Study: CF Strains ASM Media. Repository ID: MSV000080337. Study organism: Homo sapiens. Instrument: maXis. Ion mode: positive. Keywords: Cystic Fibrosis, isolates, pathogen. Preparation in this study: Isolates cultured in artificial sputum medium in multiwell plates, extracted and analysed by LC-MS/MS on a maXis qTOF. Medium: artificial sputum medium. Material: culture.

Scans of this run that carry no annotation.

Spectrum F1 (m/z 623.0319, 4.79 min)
strong (>30%): 623.033 558.021 540.007 477.991
medium (5-30%): 475.994 455.984 352.942 331.952 274.935 245.939

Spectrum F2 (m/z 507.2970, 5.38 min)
strong (>30%): 266.149
medium (5-30%): 393.101 327.127 268.163 267.160 266.186 264.137 242.164 216.130 164.928

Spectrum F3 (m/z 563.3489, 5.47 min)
strong (>30%): 304.190
medium (5-30%): 561.358 368.862 305.194 303.776 286.214 286.179 261.170 260.165 46.049

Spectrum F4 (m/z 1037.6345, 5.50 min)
strong (>30%): 260.164
medium (5-30%): 943.990 520.326 519.323 262.170 261.166
weak (<5%): 786.617 337.114 250.063 160.154

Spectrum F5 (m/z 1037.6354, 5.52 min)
strong (>30%): 260.164
medium (5-30%): 944.986 943.986 933.276 766.587 705.482 519.321 268.308 261.169 115.027

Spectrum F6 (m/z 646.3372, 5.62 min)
strong (>30%): 260.164
medium (5-30%): 409.165 261.170
weak (<5%): 644.009 447.351 433.212 432.017 259.995 256.258 159.069

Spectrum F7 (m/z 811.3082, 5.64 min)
strong (>30%): 425.135
medium (5-30%): 676.907 508.287 481.047 427.138 426.137 424.435 418.010 275.077 256.969

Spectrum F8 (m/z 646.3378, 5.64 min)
strong (>30%): 260.163
medium (5-30%): 409.162 365.134 359.994 310.927 290.286 261.169 216.127 172.990 149.016

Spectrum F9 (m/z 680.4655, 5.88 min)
strong (>30%): 680.456
medium (5-30%): 677.502 565.141 511.016 348.123 344.922 302.185 220.132 173.094 80.945

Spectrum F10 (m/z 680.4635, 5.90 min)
strong (>30%): 680.459 395.996 259.079
medium (5-30%): 587.194 561.052 534.792 525.619 421.227 240.906 151.011

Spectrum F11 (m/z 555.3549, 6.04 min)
strong (>30%): 287.181 286.181 270.186 268.164
medium (5-30%): 362.204 331.719 288.195 271.187 269.174 95.086

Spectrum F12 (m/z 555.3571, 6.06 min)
strong (>30%): 286.180 270.187
medium (5-30%): 287.182 271.188 269.172 268.168 198.092
weak (<5%): 270.243 237.252 174.058

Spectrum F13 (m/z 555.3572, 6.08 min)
strong (>30%): 287.183 286.179 271.191 270.186
medium (5-30%): 437.190 288.189 286.223 268.168 159.068 140.069

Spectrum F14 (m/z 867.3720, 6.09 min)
strong (>30%): 453.167
medium (5-30%): 455.166 454.173 437.192
weak (<5%): 456.231 456.170 438.206 281.133 172.992 120.090

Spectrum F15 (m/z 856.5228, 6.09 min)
strong (>30%): 439.202 438.199 437.195 286.180
medium (5-30%): 323.920 294.763 287.184 243.006 195.001
weak (<5%): 437.708

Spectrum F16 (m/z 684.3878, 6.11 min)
strong (>30%): 271.188 270.185
medium (5-30%): 437.190 274.142 269.172 268.171 268.011
weak (<5%): 267.078 184.966 120.075

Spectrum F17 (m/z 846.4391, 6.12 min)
strong (>30%): 437.193 415.212 119.083
medium (5-30%): 438.211 433.243 417.211 416.213 281.141 135.078 120.084

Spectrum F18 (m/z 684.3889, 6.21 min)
strong (>30%): 270.185
medium (5-30%): 273.204 272.202 271.189
weak (<5%): 457.116 438.203 379.111 320.189 270.289 130.999

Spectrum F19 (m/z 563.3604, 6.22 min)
strong (>30%): 294.181 292.169 288.196 273.203 272.199
medium (5-30%): 295.187 293.171 291.150 289.200 274.206

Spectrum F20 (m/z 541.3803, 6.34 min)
strong (>30%): 272.201 270.186
medium (5-30%): 327.015 302.174 288.217 273.206 271.189 264.169 163.075 139.015

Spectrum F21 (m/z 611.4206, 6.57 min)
strong (>30%): 315.215 314.212 298.217
medium (5-30%): 371.157 299.217 297.199 296.725 296.201 198.091 159.069

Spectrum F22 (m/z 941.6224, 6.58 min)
strong (>30%): 315.214 314.212
medium (5-30%): 872.315 368.817 316.865 315.882 313.875 304.973 167.931 160.831

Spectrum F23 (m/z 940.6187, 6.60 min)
strong (>30%): 314.213
medium (5-30%): 878.008 863.040 820.191 627.451 392.097 317.212 316.215 315.214 124.087

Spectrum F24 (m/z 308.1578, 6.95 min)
strong (>30%): 306.156 224.103 210.092 198.091 196.075 185.083 184.075 183.067 172.075 159.067

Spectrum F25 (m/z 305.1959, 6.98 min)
strong (>30%): 184.078 175.064
medium (5-30%): 286.184 261.105 207.036 202.088 198.089 176.059 119.060 91.052

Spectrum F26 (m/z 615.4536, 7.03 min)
strong (>30%): 317.230 316.228 300.234 298.216
medium (5-30%): 322.209 320.225 320.197 319.229 301.240 299.219

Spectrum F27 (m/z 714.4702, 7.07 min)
strong (>30%): 421.233 316.227
medium (5-30%): 575.495 421.329 318.236 317.230 316.689 314.216 213.808 107.019

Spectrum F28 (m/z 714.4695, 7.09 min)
strong (>30%): 421.231 316.226
medium (5-30%): 575.503 422.240 421.325 336.954 321.140 317.300 317.230 294.286

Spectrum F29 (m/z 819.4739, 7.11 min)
strong (>30%): 421.232 184.071
medium (5-30%): 817.665 481.021 463.213 422.284 400.244 389.241 216.985 167.090

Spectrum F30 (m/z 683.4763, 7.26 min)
strong (>30%): 343.245 342.243
medium (5-30%): 467.115 455.286 385.180 383.139 358.325 286.771 228.146 150.057

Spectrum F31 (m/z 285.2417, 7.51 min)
strong (>30%): 188.070 186.054 175.062 147.066 146.060
medium (5-30%): 202.083 187.058 174.053 159.067 133.056

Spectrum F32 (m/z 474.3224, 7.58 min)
strong (>30%): 286.180
medium (5-30%): 419.242 406.102 335.204 330.211 304.187 287.181 286.235 201.082 193.089

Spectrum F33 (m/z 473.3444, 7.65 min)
strong (>30%): 473.343 286.178
medium (5-30%): 305.202 304.197 287.185 202.085 175.032 161.078 159.061 139.029

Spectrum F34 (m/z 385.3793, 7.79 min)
strong (>30%): 324.326
medium (5-30%): 342.188 325.324 282.238 187.138 176.846 175.151 135.078 121.101 85.097

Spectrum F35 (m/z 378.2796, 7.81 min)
strong (>30%): 378.278 172.075 159.068
medium (5-30%): 376.253 282.187 249.171 242.148 186.091 173.076 160.074

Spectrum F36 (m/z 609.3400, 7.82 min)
strong (>30%): 609.340
medium (5-30%): 440.328 370.169 321.236 240.204 216.139 185.115 148.040 109.100 72.062

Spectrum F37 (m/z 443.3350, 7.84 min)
strong (>30%): 443.334
medium (5-30%): 383.182 355.261 340.324 307.076 260.200 189.073 163.088 160.061 157.102

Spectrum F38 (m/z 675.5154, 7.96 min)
strong (>30%): 321.240
medium (5-30%): 657.010 400.160 379.269 378.263 377.267 325.228 322.243 319.228 244.132

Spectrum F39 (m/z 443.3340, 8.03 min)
strong (>30%): 443.332
medium (5-30%): 383.337 340.317 317.211 310.072 209.125 168.086 163.111 101.020 56.053

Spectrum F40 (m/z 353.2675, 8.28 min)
strong (>30%): 172.074 159.069
medium (5-30%): 264.268 243.043 188.104 187.092 186.093 173.084 173.039 86.102

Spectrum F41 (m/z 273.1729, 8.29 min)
strong (>30%): 273.172 264.156 202.083 189.077 188.069 175.062 172.075 164.064 159.064 120.050

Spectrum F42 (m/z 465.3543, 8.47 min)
strong (>30%): 465.352 368.349
medium (5-30%): 353.286 353.226 328.321 311.298 300.955 197.170 184.950 144.081

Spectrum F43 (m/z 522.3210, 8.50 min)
strong (>30%): 286.180
medium (5-30%): 430.374 383.350 315.299 301.224 287.186 280.217 270.320 204.173 177.071

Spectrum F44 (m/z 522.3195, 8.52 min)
strong (>30%): 287.183 286.180
medium (5-30%): 515.325 455.370 404.258 383.353 286.217 285.823 212.105 156.027

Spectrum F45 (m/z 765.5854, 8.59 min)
strong (>30%): 409.292 184.073
medium (5-30%): 413.293 410.299 405.294 380.296 379.286 294.937 248.237 187.140

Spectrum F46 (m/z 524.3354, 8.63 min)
strong (>30%): 288.195
medium (5-30%): 289.198 286.177
weak (<5%): 290.202 288.254 270.190 242.277 237.117 162.067 95.086

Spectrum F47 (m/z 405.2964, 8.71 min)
strong (>30%): 405.296 379.223 298.320 281.177 265.275 189.114 185.077 184.074 182.084 124.995

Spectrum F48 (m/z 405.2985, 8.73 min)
strong (>30%): 365.324 336.348 265.271 264.268 184.071 182.914 182.085 169.077 149.021 124.999

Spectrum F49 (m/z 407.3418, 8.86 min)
strong (>30%): 407.342
medium (5-30%): 405.172 359.327 266.170 265.268 264.270 251.186 250.179 206.150 184.072

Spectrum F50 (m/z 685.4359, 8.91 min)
strong (>30%): 685.436
medium (5-30%): 681.492 472.803 391.208 365.287 352.229 304.189 273.106 184.073 171.011

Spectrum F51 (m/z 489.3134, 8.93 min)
strong (>30%): 489.310
medium (5-30%): 429.283 379.161 372.191 267.028 210.190 177.037 170.196 107.097 105.072

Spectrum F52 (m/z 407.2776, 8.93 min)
strong (>30%): 407.278 349.296 347.246 326.276 250.177 157.017 143.097 111.084 105.070 99.080

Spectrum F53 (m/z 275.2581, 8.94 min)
strong (>30%): 175.062 147.067
medium (5-30%): 230.122 202.082 200.074 188.067 176.064 174.060 146.059 133.052

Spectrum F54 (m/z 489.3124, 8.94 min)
strong (>30%): 489.313
medium (5-30%): 487.363 487.331 429.284 379.103 307.108 267.032 233.155 149.129 95.081

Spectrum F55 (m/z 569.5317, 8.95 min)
strong (>30%): 569.529
medium (5-30%): 537.350 318.245 317.251 313.308 313.209 219.184 161.094 109.101 77.005

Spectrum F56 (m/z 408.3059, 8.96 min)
strong (>30%): 250.177 192.138 182.084 164.107 94.027
medium (5-30%): 206.152 184.079 172.076 137.082 125.097

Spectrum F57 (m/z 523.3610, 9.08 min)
strong (>30%): 523.361 313.273 211.091
medium (5-30%): 485.329 264.301 212.096 139.149 133.098 128.964 93.070

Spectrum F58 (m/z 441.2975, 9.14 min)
strong (>30%): 441.299
medium (5-30%): 439.327 384.328 329.145 287.215 180.203 125.024 121.106 95.086 77.038

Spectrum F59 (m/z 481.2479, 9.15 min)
strong (>30%): 481.248 441.298
medium (5-30%): 442.361 442.302 437.392 426.185 275.081 268.294 180.033 121.079

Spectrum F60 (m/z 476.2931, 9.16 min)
strong (>30%): 404.206 403.201 347.138 291.079
medium (5-30%): 459.260 429.281 405.230 306.126 247.248 198.079
